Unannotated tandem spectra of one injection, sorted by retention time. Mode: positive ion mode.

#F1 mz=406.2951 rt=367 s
79.055|42,81.070|21,93.070|100,107.086|89,121.101|51,147.117|41,149.132|568,167.143|27,209.154|43,269.175|73,307.243|22,325.252|302,329.195|217,335.236|35,353.247|131,371.258|999,389.268|471,406.295|48

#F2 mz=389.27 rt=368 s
145.101|55,147.117|146,161.132|20,165.127|46,199.148|25,211.147|21,213.163|24,229.159|21,243.138|21,307.241|67,325.252|784,335.236|108,353.247|269,371.258|999,389.269|80

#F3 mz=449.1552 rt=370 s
183.174|24,381.080|22,383.097|124,385.112|30,403.123|345,408.128|104,421.134|493,426.139|999,444.150|366

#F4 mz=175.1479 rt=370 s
79.055|23,80.010|15,81.070|103,87.045|206,91.055|170,93.070|40,95.086|124,105.070|277,107.086|76,119.086|545,130.032|26,133.101|401,146.108|26,147.117|112,175.148|999

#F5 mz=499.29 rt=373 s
93.070|185,95.086|244,119.086|271,121.101|199,131.085|206,133.101|241,145.101|281,147.117|248,159.117|364,171.117|213,173.132|190,185.132|403,199.148|284,201.163|894,241.195|765,259.205|999,319.227|399,379.246|295

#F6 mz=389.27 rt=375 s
145.101|57,147.117|136,161.132|27,165.127|32,213.163|37,307.241|67,325.252|748,335.236|97,353.247|272,371.258|999,389.268|93

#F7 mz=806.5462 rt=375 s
87.045|22,89.060|164,133.086|149,177.112|59,199.169|999,243.195|32,331.248|26,789.519|68,806.546|210

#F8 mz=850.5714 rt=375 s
87.045|24,89.060|161,133.086|159,177.112|57,199.169|999,243.195|32,331.248|28,833.545|58,850.572|219

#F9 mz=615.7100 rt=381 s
87.045|22,89.060|189,90.064|29,133.086|141,134.089|33,177.112|45,178.116|21,199.169|999,200.173|680,201.175|280

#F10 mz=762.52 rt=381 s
87.045|22,89.060|150,133.086|142,177.112|60,199.169|999,243.195|29,331.248|25,745.493|74,762.520|217

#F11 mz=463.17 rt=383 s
89.060|27,199.170|29,227.200|32,379.101|27,397.112|87,399.127|41,417.139|251,422.143|89,435.149|379,440.155|999,458.165|362

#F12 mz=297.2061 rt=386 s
79.055|209,81.070|519,83.086|109,93.070|310,95.086|786,97.102|66,99.081|121,107.086|619,109.101|322,121.101|720,123.117|87,135.117|491,149.132|187,177.164|999,237.185|73,243.211|29,261.221|74,279.231|277

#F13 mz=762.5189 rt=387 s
87.045|32,89.060|173,133.086|132,177.112|57,199.169|999,243.196|23,325.215|79,331.249|25,385.237|68,445.257|45,685.341|30,745.494|90,762.520|257

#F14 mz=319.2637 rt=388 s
81.070|97,95.086|134,109.102|69,121.101|99,135.117|153,147.117|133,149.132|111,159.117|119,161.132|158,173.133|94,175.148|184,187.148|93,189.164|69,199.169|278,257.226|246,283.242|999,301.252|593,319.264|486

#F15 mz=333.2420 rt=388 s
81.034|206,81.070|135,83.086|81,95.050|76,95.086|51,99.081|465,105.070|43,109.101|46,123.117|81,131.085|92,135.117|87,173.132|86,175.112|76,191.143|169,193.122|209,219.138|999,315.232|340,333.241|956

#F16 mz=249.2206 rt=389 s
79.055|60,81.070|355,83.086|75,93.070|93,95.086|494,105.070|53,107.086|98,109.101|337,121.101|198,123.117|91,133.101|67,135.117|381,147.116|66,149.132|280,161.133|72,175.148|66,231.211|169,249.221|999

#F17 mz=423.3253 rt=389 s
89.060|109,95.086|106,131.086|284,133.086|91,145.101|592,159.117|135,163.148|85,173.132|999,175.148|147,187.148|117,189.164|208,199.148|236,201.164|81,203.179|87,213.163|87,227.179|122,377.320|493,423.323|549

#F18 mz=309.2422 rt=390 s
79.055|274,81.070|820,83.086|170,91.055|107,93.070|477,95.086|999,97.065|57,97.102|97,105.070|68,107.086|388,109.101|467,119.086|68,121.101|384,123.117|125,133.101|83,135.117|395,149.132|229,249.221|103

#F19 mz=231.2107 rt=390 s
79.055|50,81.070|98,91.055|45,93.070|142,95.086|117,105.070|40,107.086|131,109.101|98,119.086|28,121.101|246,123.117|30,133.101|60,135.117|377,147.117|50,149.133|198,161.132|59,175.149|58,231.210|999

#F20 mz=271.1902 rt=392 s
81.070|295,83.086|25,95.086|999,109.101|360,135.117|22,151.148|758,211.169|55

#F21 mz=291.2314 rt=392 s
79.055|468,81.070|979,83.086|147,85.102|129,89.060|490,91.055|227,93.070|810,95.086|999,107.086|531,109.101|453,121.101|496,133.101|125,135.117|467,147.117|77,149.132|77,151.096|550,249.184|232,291.231|586

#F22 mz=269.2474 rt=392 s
81.070|633,83.086|248,87.045|823,93.070|258,95.086|814,97.102|256,101.060|390,107.086|283,109.101|447,111.117|179,121.101|999,123.117|224,135.117|879,137.132|190,149.132|339,233.226|676,251.236|227,269.247|892

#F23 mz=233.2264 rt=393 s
79.055|63,81.070|240,83.086|36,93.070|108,95.086|268,97.102|36,107.086|113,109.101|119,121.101|489,123.117|78,135.117|388,137.132|90,149.132|140,151.148|75,163.148|52,177.164|41,191.179|19,233.226|999

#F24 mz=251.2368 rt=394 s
79.055|76,81.070|475,83.086|138,93.070|123,95.086|565,97.102|165,107.086|143,109.101|269,111.117|68,121.101|519,123.117|175,135.117|444,137.132|214,149.133|185,151.148|115,163.148|74,233.226|512,251.237|999

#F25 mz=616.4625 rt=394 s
85.102|180,87.045|83,89.060|999,95.086|34,99.117|33,117.091|64,131.070|46,133.086|898,141.164|78,177.112|360,221.138|115,273.242|72,283.175|50,415.252|31,419.261|32,459.279|235,599.436|419,616.463|558

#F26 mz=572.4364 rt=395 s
85.102|159,87.044|67,89.060|999,99.117|31,117.091|47,131.070|35,133.086|886,141.164|72,177.112|344,221.138|94,239.148|30,273.242|64,283.175|49,327.201|42,371.227|44,415.253|302,555.410|434,572.436|427

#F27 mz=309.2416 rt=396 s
79.055|257,81.070|872,83.086|178,91.055|104,93.070|490,95.086|999,97.102|112,107.086|407,109.101|489,119.086|82,121.101|420,123.117|135,133.101|99,135.117|401,149.133|260,221.117|83,249.222|102,309.240|602

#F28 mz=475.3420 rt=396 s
81.071|38,95.086|42,109.102|32,121.102|28,137.096|44,149.096|32,149.133|52,165.091|999,177.091|50,191.106|71,203.107|151,205.122|287,217.122|57,287.236|46,411.329|135,421.309|108,439.320|770,457.330|372

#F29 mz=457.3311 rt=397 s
81.070|42,95.086|62,109.101|38,121.101|41,137.096|46,149.096|47,149.132|51,165.091|999,177.091|55,191.106|74,203.107|163,205.122|280,217.123|50,287.236|40,411.329|105,421.309|96,439.320|550,457.332|201

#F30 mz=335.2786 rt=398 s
85.102|127,89.060|690,107.071|65,133.086|449,151.096|85,177.112|101,195.123|999,335.279|127

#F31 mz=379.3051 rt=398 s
85.102|157,89.060|999,99.117|21,133.086|900,141.164|23,151.096|75,177.112|166,195.123|72,239.149|906,379.305|162

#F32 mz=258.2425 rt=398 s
212.237|24,230.248|487,240.232|193,258.243|999

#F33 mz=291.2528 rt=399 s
85.102|202,89.060|999,107.071|60,133.086|246,151.096|820,291.255|29

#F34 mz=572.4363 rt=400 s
85.102|199,87.045|69,89.060|999,117.091|71,133.086|851,141.164|79,177.112|358,185.189|46,221.138|108,229.216|95,265.164|32,273.242|108,283.176|61,327.201|37,371.227|33,415.253|216,555.410|630,572.437|577

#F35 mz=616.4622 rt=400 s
85.102|183,87.045|109,89.060|999,95.086|77,117.091|78,131.071|40,133.086|823,141.163|61,177.112|353,221.138|105,229.216|97,273.242|96,283.175|61,419.260|74,459.279|153,539.299|38,599.436|431,616.463|593

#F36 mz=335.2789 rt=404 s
83.086|22,85.102|226,89.060|999,107.071|85,133.086|571,151.096|79,177.112|143,195.123|755,229.216|64,247.205|34,335.279|451

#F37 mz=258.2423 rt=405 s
212.237|38,230.248|999,240.232|399,258.242|959

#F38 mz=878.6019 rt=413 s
87.045|28,89.060|177,133.086|151,177.112|54,227.200|999,271.226|29,359.279|23,861.577|49,878.604|198

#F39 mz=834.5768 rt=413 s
87.044|22,89.060|158,133.086|137,177.112|53,227.200|999,271.226|22,359.279|24,817.551|59,834.577|213

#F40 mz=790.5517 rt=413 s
89.060|150,133.086|139,177.112|54,227.200|999,271.226|26,359.278|22,773.524|71,790.551|195

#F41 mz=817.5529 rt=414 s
87.044|23,89.060|150,133.086|140,177.112|47,227.200|999,271.226|26

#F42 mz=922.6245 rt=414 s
87.045|33,89.060|187,133.086|158,177.112|53,227.200|999,271.226|26,359.278|25,905.603|48,922.630|226

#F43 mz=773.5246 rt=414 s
89.060|138,133.086|136,177.112|50,227.200|999,271.226|26,359.279|20

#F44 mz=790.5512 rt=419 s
89.060|146,133.086|133,177.112|47,227.200|999,271.227|27,359.279|24,773.524|73,790.552|214

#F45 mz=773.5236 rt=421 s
89.060|145,133.086|136,177.112|48,227.200|999,271.227|25

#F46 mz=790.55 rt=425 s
87.045|23,89.060|145,133.086|143,177.112|56,227.200|999,271.226|27,359.279|26,773.525|79,790.552|217

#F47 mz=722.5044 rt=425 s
85.102|141,87.045|229,89.060|839,121.065|84,131.070|146,133.086|820,147.080|69,165.091|83,175.097|100,177.112|309,221.138|71,247.205|200,273.221|53,291.232|407,335.257|109,579.338|53,705.478|492,722.507|999

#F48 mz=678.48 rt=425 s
85.102|173,87.045|233,89.060|919,121.065|114,131.070|130,133.086|938,147.080|75,165.091|120,175.097|99,177.112|343,209.117|59,221.138|91,247.205|241,291.231|478,335.258|128,535.311|76,661.452|634,678.482|999

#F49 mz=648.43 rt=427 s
85.102|119,87.045|437,89.060|360,103.039|779,121.065|100,131.070|225,133.086|338,147.065|118,165.091|115,175.096|169,177.112|139,235.116|118,247.205|177,291.231|385,335.258|102,505.263|94,631.405|185,648.432|999

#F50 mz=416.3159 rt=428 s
121.101|30,135.117|77,147.117|53,149.132|31,161.132|65,175.148|49,181.122|22,189.164|23,195.138|28,201.163|24,207.138|20,215.179|24,221.154|21,229.159|28,321.257|55,339.268|279,357.278|999,375.289|280

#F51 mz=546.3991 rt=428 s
85.102|142,87.045|103,89.060|700,121.065|185,133.086|753,147.080|58,165.091|243,177.112|285,209.117|136,221.138|71,247.205|216,289.252|46,291.231|393,315.180|56,335.258|151,403.232|417,529.373|999,546.400|473

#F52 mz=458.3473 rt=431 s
85.102|88,87.045|25,89.060|316,121.065|203,133.086|363,147.081|28,165.091|250,177.112|85,209.117|130,227.128|47,247.205|74,271.153|32,291.231|144,315.180|999,335.257|29,441.321|717,458.346|93

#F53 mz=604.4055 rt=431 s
85.102|179,87.045|472,89.060|435,103.039|855,121.065|144,131.070|278,133.086|439,147.065|143,165.091|160,175.096|262,177.112|120,235.116|142,247.205|147,291.231|386,335.257|112,461.238|187,587.378|263,604.406|999

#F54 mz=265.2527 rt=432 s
81.070|145,83.086|137,95.086|185,97.102|153,107.086|52,109.101|138,111.117|94,121.101|133,123.117|74,135.117|158,137.132|44,149.132|112,151.148|51,163.148|83,165.164|42,177.164|58,247.242|484,265.252|999

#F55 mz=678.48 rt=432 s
85.102|123,87.045|284,89.060|894,121.065|93,131.070|147,133.086|867,149.096|69,165.091|109,175.097|95,177.112|374,209.117|67,221.138|103,247.205|188,291.231|459,335.258|121,535.309|77,661.452|650,678.484|999

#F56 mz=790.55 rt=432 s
87.045|27,89.060|159,133.086|159,177.112|59,227.200|999,271.227|24,359.279|22,773.526|74,790.553|205

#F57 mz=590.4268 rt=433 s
85.102|150,87.045|147,89.060|912,121.065|176,131.070|96,133.086|916,147.080|84,149.096|61,165.091|212,177.112|376,209.117|105,221.138|97,247.205|216,291.231|501,335.258|151,447.259|236,573.399|999,590.430|759

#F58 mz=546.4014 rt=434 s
85.102|125,87.045|95,89.060|613,121.065|181,131.070|52,133.086|724,147.081|53,165.091|175,177.112|279,209.117|131,221.138|55,247.205|168,289.252|67,291.231|387,335.258|133,403.232|405,529.373|999,546.399|439

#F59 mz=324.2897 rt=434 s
81.070|89,83.086|56,95.086|108,97.102|58,109.101|69,121.101|43,123.117|45,135.117|57,149.132|46,163.148|48,245.226|64,247.242|113,263.237|45,265.252|153,283.263|124,306.279|102,307.263|125,324.289|999

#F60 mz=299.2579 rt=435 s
81.070|218,83.086|291,95.086|459,97.102|349,99.081|123,109.101|301,111.117|174,123.117|216,125.133|90,137.133|87,149.132|83,179.179|219,235.242|79,245.226|135,253.252|101,263.237|273,281.247|136,299.258|999

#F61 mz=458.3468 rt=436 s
85.102|81,87.044|27,89.060|357,121.065|228,133.086|405,147.080|34,165.091|270,177.112|90,209.117|133,227.128|49,247.205|74,271.153|26,291.232|152,315.180|999,325.274|37,335.257|34,441.321|743,458.352|107

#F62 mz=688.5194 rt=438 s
85.102|146,87.044|102,89.060|999,97.102|53,111.117|39,117.091|113,131.070|68,133.086|797,161.117|43,175.096|40,177.112|303,221.138|107,257.247|174,283.175|44,301.273|121,503.307|50,671.493|376,688.521|785

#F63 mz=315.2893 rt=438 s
81.070|706,83.086|402,87.045|260,95.086|999,97.102|478,101.060|159,107.086|218,109.101|764,111.117|227,121.101|766,123.117|280,135.117|704,137.133|149,149.133|279,205.195|139,261.257|759,279.268|338,297.279|603

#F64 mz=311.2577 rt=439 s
79.055|81,81.070|817,83.086|232,93.070|135,95.086|999,97.102|212,107.086|127,109.101|469,111.117|61,121.101|404,123.117|226,135.117|359,137.132|140,149.132|142,151.148|91,163.148|54,233.226|172,251.236|121

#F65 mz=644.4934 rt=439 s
85.102|150,87.045|122,89.060|999,95.086|67,97.102|59,111.117|51,117.091|128,133.086|802,177.112|341,221.138|88,257.247|186,283.175|57,301.273|157,447.292|66,459.279|81,567.334|53,627.467|456,644.494|724

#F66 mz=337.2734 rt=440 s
81.070|527,83.086|203,85.029|562,87.045|284,95.086|613,107.086|239,109.101|414,113.060|999,121.101|573,123.117|296,135.117|494,147.117|196,149.132|240,219.211|879,245.226|327,301.252|232,319.263|303,337.275|430

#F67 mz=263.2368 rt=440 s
81.070|145,95.086|168,107.086|62,109.101|152,119.086|59,121.101|101,123.117|98,133.101|107,135.117|64,141.127|80,147.117|80,149.132|84,161.132|67,163.148|78,175.148|65,189.164|45,245.226|511,263.237|999

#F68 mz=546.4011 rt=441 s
85.102|162,87.045|253,89.060|980,121.065|214,133.086|979,165.091|169,177.112|322,209.118|128,221.138|117,247.206|156,271.242|113,289.252|195,291.231|404,349.272|111,403.232|341,409.294|121,529.373|999,546.408|364

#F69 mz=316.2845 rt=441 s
81.070|57,83.086|79,95.086|46,97.102|103,109.102|33,111.117|63,123.117|44,125.133|36,141.127|115,149.132|22,165.127|29,179.143|30,193.158|23,245.226|103,253.252|65,263.237|163,281.247|99,299.258|999

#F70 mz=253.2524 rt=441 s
81.070|488,83.086|152,85.065|36,85.102|22,95.086|306,97.102|218,109.101|324,111.117|125,123.117|422,125.132|42,137.132|102,141.127|999,151.148|31,165.164|42,169.159|58,217.195|23,235.242|192,253.252|786

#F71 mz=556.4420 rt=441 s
85.102|159,87.044|71,89.060|999,97.102|49,111.117|40,117.091|87,131.070|31,133.086|800,177.112|349,213.221|42,221.138|80,257.247|159,283.174|47,301.273|124,327.202|33,371.227|141,539.415|704,556.441|460

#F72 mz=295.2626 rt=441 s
79.055|34,81.034|36,81.070|91,83.086|57,87.045|133,93.070|49,95.086|119,97.101|35,107.086|37,109.101|61,113.060|93,119.085|39,121.101|72,133.101|41,135.117|53,277.216|35,277.253|48,295.263|999

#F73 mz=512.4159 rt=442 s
85.102|171,89.060|997,97.102|52,111.117|45,117.091|75,133.086|799,169.195|44,177.112|316,213.221|43,221.138|82,239.148|39,257.247|198,283.175|53,301.273|151,327.201|246,451.361|41,495.389|999,512.415|357

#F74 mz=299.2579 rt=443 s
81.070|300,83.086|340,95.086|253,97.102|420,107.086|124,109.101|199,111.117|289,123.117|257,125.133|114,133.101|109,141.127|558,149.132|107,165.127|105,245.226|394,253.252|227,263.237|415,281.247|214,299.258|999

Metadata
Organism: Homo sapiens
Mass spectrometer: Q Exactive
Material: feces
Method: Q Exactive
Study: AMG SeedGrant
